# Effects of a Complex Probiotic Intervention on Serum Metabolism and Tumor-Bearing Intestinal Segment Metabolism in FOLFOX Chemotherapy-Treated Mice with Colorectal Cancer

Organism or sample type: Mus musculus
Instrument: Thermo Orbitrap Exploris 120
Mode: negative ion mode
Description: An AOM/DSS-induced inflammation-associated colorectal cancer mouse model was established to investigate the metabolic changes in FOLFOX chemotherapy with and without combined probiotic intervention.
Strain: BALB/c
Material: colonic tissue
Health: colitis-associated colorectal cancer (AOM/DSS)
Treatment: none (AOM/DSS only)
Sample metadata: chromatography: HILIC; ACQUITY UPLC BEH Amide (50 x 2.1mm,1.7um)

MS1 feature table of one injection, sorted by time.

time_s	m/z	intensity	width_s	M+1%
26	477.247	1.1e6	2	-
26	635.451	9.1e5	2	-
26	241.180	8.5e5	6	-
26	509.274	8.2e5	3	-
26	429.248	8.0e5	2	-
26	208.985	7.2e5	4	-
26	487.289	7.1e5	3	-
26	453.247	6.4e5	3	-
26	347.024	6.1e5	2	-
26	262.050	5.7e5	3	-
26	461.273	5.2e5	2	-
26	85.029	4.2e5	8	-
26	142.025	3.2e5	23	-
26	682.318	3.0e5	3	-
26	219.175	2.4e5	40	-
26	111.008	1.1e6	4	-
26	239.164	9.6e5	3	-
26	221.081	6.0e5	3	-
26	148.040	5.1e5	12	-
26	239.058	3.8e5	8	-
26	600.501	3.7e5	5	-
26	438.212	3.3e5	5	-
26	409.108	2.3e5	4	-
27	379.250	1.3e6	14	36
27	233.029	9.9e5	9	-
27	758.575	7.4e5	2	-
27	175.051	6.8e5	4	-
27	224.067	2.1e5	4	-
28	267.195	1.2e6	5	-
28	153.019	8.5e5	3	-
28	437.303	7.9e5	3	-
28	243.196	6.6e5	5	-
28	134.894	5.6e5	10	-
28	155.107	5.2e5	3	-
28	240.056	2.9e5	3	-
28	209.081	2.2e5	4	-
28	76.970	2.2e5	7	-
28	140.986	1.2e6	28	-
28	213.149	1.2e6	4	-
28	132.074	8.0e5	13	-
28	365.266	6.2e5	8	30
28	172.957	6.1e5	6	-
28	265.180	5.9e5	5	-
28	226.011	4.3e5	5	-
28	173.118	3.8e5	3	-
28	365.230	2.7e5	4	-
28	114.056	1.6e5	38	-
29	129.092	1.0e6	3	-
29	162.939	7.9e5	6	-
29	154.947	6.3e5	7	-
29	357.154	6.2e5	3	-
29	215.164	5.8e5	3	-
29	217.002	5.7e5	11	-
29	596.523	5.6e5	7	44
29	485.325	3.7e5	3	-
29	226.995	3.4e5	6	-
29	101.980	2.7e5	5	-
29	901.541	2.6e5	9	-
29	354.212	1.9e5	4	-
29	779.484	1.8e5	3	-
30	455.315	6.9e5	5	-
30	381.240	6.4e5	5	-
30	97.040	4.3e5	10	-
30	208.064	3.5e5	3	-
30	199.133	3.3e5	7	-
30	116.071	2.6e5	40	-
30	119.016	2.5e5	10	-
30	143.991	7.7e5	9	-
30	324.131	2.8e5	5	-
30	207.102	2.8e5	3	-
30	244.137	2.5e5	3	-
30	367.247	1.7e5	6	-
30	182.988	1.2e5	5	-
31	599.281	1.0e6	2	-
31	979.516	8.6e5	3	47
31	83.025	6.8e5	11	-
31	625.297	4.8e5	3	-
31	271.006	4.0e5	3	-
31	997.525	3.9e5	3	-
31	159.965	3.8e5	7	-
31	686.255	3.2e5	3	-
31	517.920	2.8e5	3	-
31	688.270	2.6e5	3	-
31	729.914	1.9e5	3	-
31	221.066	1.8e5	6	-
31	281.024	1.5e5	3	-
32	644.936	1.2e6	3	-
32	177.040	1.1e6	5	-
32	135.029	1.1e6	3	-
32	955.516	1.1e6	3	50
32	273.001	9.4e5	3	-
32	309.986	8.9e5	3	-
32	952.512	8.2e5	3	57
32	933.531	7.4e5	3	53
32	976.514	7.3e5	3	54
32	930.531	6.9e5	3	-
32	937.526	6.9e5	3	61
32	1073.542	6.8e5	3	81
32	501.947	6.6e5	3	-
32	664.272	6.3e5	3	-
32	710.255	6.2e5	3	-
32	214.995	6.2e5	3	-
32	239.016	6.1e5	3	-
32	931.523	5.6e5	3	-
32	973.526	5.3e5	3	51
32	251.999	5.2e5	4	-
32	168.102	5.1e5	3	-
32	254.990	4.8e5	3	-
32	226.959	4.5e5	3	-
32	928.517	4.4e5	3	-
32	198.933	4.0e5	3	-
32	951.542	4.0e5	3	-
32	438.951	3.3e5	3	-
32	498.972	3.2e5	3	-
32	381.263	3.0e5	3	-
32	216.944	3.0e5	3	-
32	983.549	2.9e5	3	-
32	638.256	2.8e5	3	-
32	440.227	2.8e5	7	-
32	515.194	2.6e5	3	-
32	963.541	2.1e5	5	-
32	562.934	1.9e5	3	-
32	482.999	1.9e5	3	-
32	262.983	1.9e5	3	-
32	116.043	1.6e5	12	-
32	201.996	1.0e6	5	-
32	904.561	9.5e5	3	-
32	315.253	5.8e5	5	-
32	485.973	4.5e5	3	-
32	197.007	1.7e5	4	-
33	201.025	6.5e5	11	-
33	531.298	6.3e5	6	-
33	296.007	4.1e5	3	-
33	713.255	3.1e5	3	-
33	358.241	2.4e5	4	-
33	207.050	2.3e5	5	-
34	156.066	6.0e5	11	-
34	187.133	5.8e5	3	-
34	391.211	5.1e5	5	-
34	898.541	3.7e5	12	-
34	112.017	1.0e6	2	-
34	185.118	3.2e5	5	-
34	142.050	2.4e5	8	-
34	980.584	2.4e5	3	-
34	224.067	1.6e5	3	-
34	175.097	1.4e5	3	-
35	848.577	9.9e5	3	55
35	416.228	9.4e5	3	-
35	998.593	7.5e5	3	-
35	876.609	6.2e5	3	-
35	827.552	3.9e5	3	45
35	855.583	3.9e5	4	41
35	835.514	2.8e5	3	-
35	803.577	2.5e5	3	-
35	964.553	2.4e5	4	-
35	490.292	2.0e5	9	-
35	285.206	1.9e5	5	-
35	183.102	1.2e5	6	-
36	394.078	1.2e6	11	20
36	890.589	9.0e5	3	61
36	85.837	8.7e5	3	-
36	896.636	8.4e5	3	-
36	147.011	8.2e5	11	-
36	798.540	8.1e5	3	-
36	96.512	6.7e5	3	-
36	209.031	5.8e5	3	-
36	869.565	5.6e5	3	-
36	145.086	5.4e5	4	-
36	86.061	5.2e5	3	-
36	355.248	5.1e5	4	-
36	800.556	4.5e5	4	-
36	811.514	4.5e5	3	-
36	888.573	4.5e5	3	-
36	85.948	4.4e5	3	-
36	524.248	4.0e5	8	-
36	867.548	3.2e5	3	-
36	173.118	2.8e5	3	-
36	527.275	2.7e5	6	-
36	159.029	2.6e5	12	-
36	525.258	1.7e5	11	-
36	461.265	1.2e5	4	-
36	760.525	1.1e6	3	-
36	83.394	9.2e5	3	-
36	83.058	9.1e5	3	-
36	83.281	7.2e5	3	-
36	744.489	6.6e5	3	52
36	939.568	5.9e5	3	-
36	937.554	5.6e5	3	-
36	301.103	5.3e5	2	-
36	499.244	4.8e5	8	-
36	938.542	4.5e5	5	-
36	83.505	4.5e5	3	-
36	734.510	3.8e5	3	-
36	406.192	3.8e5	3	-
36	282.062	3.8e5	5	-
36	954.567	3.1e5	4	-
36	922.537	2.5e5	3	-
36	813.535	2.4e5	5	-
36	179.034	2.3e5	7	-
36	912.522	2.3e5	4	-
36	920.524	1.8e5	3	-
36	538.255	1.6e5	4	-
36	497.248	1.3e5	5	-
37	80.391	1.1e6	3	-
37	93.398	1.0e6	3	-
37	913.553	9.6e5	3	54
37	838.558	9.5e5	3	50
37	708.495	5.7e5	3	46
37	93.509	4.9e5	3	-
37	87.838	4.9e5	3	-
37	732.495	4.0e5	3	-
37	785.504	3.6e5	3	-
37	87.614	3.6e5	3	-
37	941.585	3.3e5	3	-
37	896.525	3.1e5	3	-
37	87.949	2.4e5	3	-
37	970.560	2.3e5	5	-
37	718.478	2.3e5	3	-
37	260.034	2.3e5	7	-
37	475.244	2.1e5	11	-
37	145.050	2.0e5	4	-
37	942.572	2.0e5	3	-
37	911.537	2.0e5	3	-
37	936.523	1.9e5	3	-
37	641.088	1.9e5	15	-
37	723.978	1.5e5	10	-
37	221.154	1.3e5	31	-
37	449.248	1.0e5	5	-
38	804.612	1.3e6	5	39
38	166.050	7.9e5	5	-
38	847.578	7.5e5	5	-
38	493.292	6.7e5	4	-
38	84.947	6.4e5	4	-
38	477.260	6.2e5	12	27
38	85.283	5.7e5	4	-
38	957.581	5.2e5	4	-
38	202.090	4.9e5	4	-
38	285.062	4.3e5	7	-
38	955.565	3.3e5	4	-
38	694.479	3.2e5	3	-
38	85.059	3.1e5	3	-
38	93.845	3.0e5	3	-
38	501.260	2.8e5	8	-
38	242.056	2.7e5	8	-
38	829.531	2.5e5	29	-
38	972.575	2.5e5	3	-
38	832.601	2.4e5	9	-
38	537.318	2.2e5	4	-
38	1118.760	2.0e5	3	-
38	524.276	1.8e5	11	-
38	80.503	1.8e5	3	-
38	460.281	1.7e5	10	-
38	981.581	1.5e5	5	-
38	175.035	1.5e5	7	-
38	199.133	1.4e5	6	-
38	462.296	1.3e5	5	-
38	522.259	1.3e5	9	-
38	87.390	1.2e5	3	-
38	84.723	7.1e5	4	-
38	760.488	5.6e5	3	46
38	535.302	4.8e5	3	-
38	830.588	4.6e5	5	47
38	541.255	4.2e5	13	-
38	802.599	3.6e5	5	-
38	84.835	3.2e5	4	-
38	929.551	3.0e5	5	-
38	696.494	2.9e5	3	-
38	958.569	2.8e5	15	-
38	953.549	2.6e5	4	-
38	300.038	2.6e5	9	-
38	753.523	1.9e5	3	-
38	734.474	1.6e5	10	-
39	814.558	9.3e5	5	54
39	736.489	8.6e5	7	59
39	533.286	8.5e5	4	-
39	467.276	6.2e5	4	-
39	82.057	5.7e5	4	-
39	90.842	4.8e5	5	-
39	90.955	4.1e5	6	-
39	210.016	3.1e5	34	-
39	435.250	2.9e5	12	-
39	491.276	2.6e5	3	-
39	82.168	2.4e5	4	-
39	946.563	2.3e5	7	-
39	257.138	2.2e5	3	-
39	91.066	2.0e5	5	-
39	103.003	1.9e5	15	-
39	451.245	1.6e5	11	-
39	77.837	1.4e5	5	-
39	123.975	1.3e5	26	-
39	313.077	1.2e5	7	-
39	458.266	1.2e5	5	-
40	822.565	5.0e5	15	-
40	672.494	4.3e5	7	52
40	82.281	3.0e5	7	-
40	804.571	2.9e5	6	57
40	802.557	2.9e5	6	-
40	293.095	2.4e5	5	-
40	238.009	2.4e5	33	-
40	244.082	2.3e5	9	-
40	137.010	2.0e5	36	-
40	142.050	1.5e5	27	-
40	956.548	1.4e5	18	-
40	492.272	1.4e5	5	-
40	387.274	1.3e5	3	-
40	807.589	1.2e5	4	-
40	686.510	1.1e5	5	-
40	333.206	8.1e5	7	-
40	392.227	2.9e5	7	-
40	82.505	2.5e5	6	-
40	387.192	1.9e5	6	-
40	307.094	1.8e5	3	-
40	88.176	1.5e5	5	-
40	87.840	1.4e5	3	-
40	82.392	1.3e5	5	-
40	165.040	1.2e5	4	-
41	791.557	1.2e6	3	-
41	315.195	3.5e5	7	-
41	109.040	3.1e5	16	-
41	88.064	3.1e5	7	-
41	223.027	2.0e5	12	-
41	95.025	2.0e5	40	-
41	201.149	1.7e5	6	-
41	179.055	1.5e5	38	-
41	327.217	1.4e5	15	-
41	250.144	1.3e5	5	-
41	161.081	1.2e5	4	-
41	234.112	1.0e5	3	-
42	159.102	1.2e6	5	-
42	227.066	1.0e6	4	-
42	157.086	4.4e5	7	-
42	287.087	4.3e5	3	-
42	269.175	4.2e5	4	-
42	255.249	1.5e5	15	-
42	290.062	5.1e5	3	-
42	542.258	2.3e5	13	-
42	728.519	1.8e5	5	-
42	932.550	1.6e5	13	-
42	806.588	1.5e5	12	-
42	133.050	1.5e5	3	-
42	453.260	1.4e5	6	-
42	166.014	1.4e5	28	-
42	934.572	1.4e5	4	-
42	297.242	1.2e5	24	-
42	122.981	1.1e5	3	-
43	821.562	1.0e6	15	-
43	114.019	8.5e5	17	-
43	793.536	8.0e5	7	-
43	778.561	8.0e5	6	-
43	712.489	7.6e5	7	35
43	702.538	6.1e5	9	37
43	688.490	5.9e5	5	37
43	483.271	4.7e5	5	23
43	481.255	3.1e5	5	-
43	103.035	2.9e5	39	-
43	495.271	2.7e5	17	-
43	375.310	2.6e5	3	-
43	79.390	2.6e5	5	-
43	931.567	2.2e5	9	-
43	933.582	2.2e5	10	-
43	674.510	2.2e5	7	-
43	397.258	1.9e5	7	-
43	367.357	1.8e5	12	-
43	337.310	1.7e5	16	-
43	915.546	1.7e5	11	71
43	310.282	1.6e5	10	-
43	278.219	1.5e5	18	-
43	782.531	1.5e5	9	-
43	780.516	1.5e5	16	-
43	600.501	1.4e5	31	-
43	255.159	1.1e5	5	-
43	802.502	1.1e5	7	-
43	874.577	9.6e4	22	-
44	791.540	9.4e5	9	-
44	325.183	6.1e5	25	18
44	449.289	5.1e5	3	-
44	347.279	3.3e5	3	-
44	494.290	3.0e5	9	-
44	257.175	2.3e5	3	-
44	710.473	2.2e5	5	-
44	379.250	2.1e5	23	-
44	804.514	1.9e5	23	-
44	805.532	1.7e5	13	75
44	91.040	1.7e5	3	-
44	905.547	1.6e5	10	-
44	942.576	1.5e5	13	-
44	906.536	1.5e5	14	-
44	265.147	1.4e5	9	-
44	465.303	1.4e5	18	-
44	162.055	1.4e5	6	-
44	777.501	1.4e5	8	-
44	122.969	1.3e5	20	-
44	127.998	1.3e5	22	-
44	209.045	1.3e5	22	-
44	339.198	1.3e5	11	-
44	803.517	1.3e5	13	-
44	941.582	1.2e5	5	-
44	295.226	1.2e5	23	-
44	136.991	1.2e5	22	-
44	239.076	1.1e5	26	-
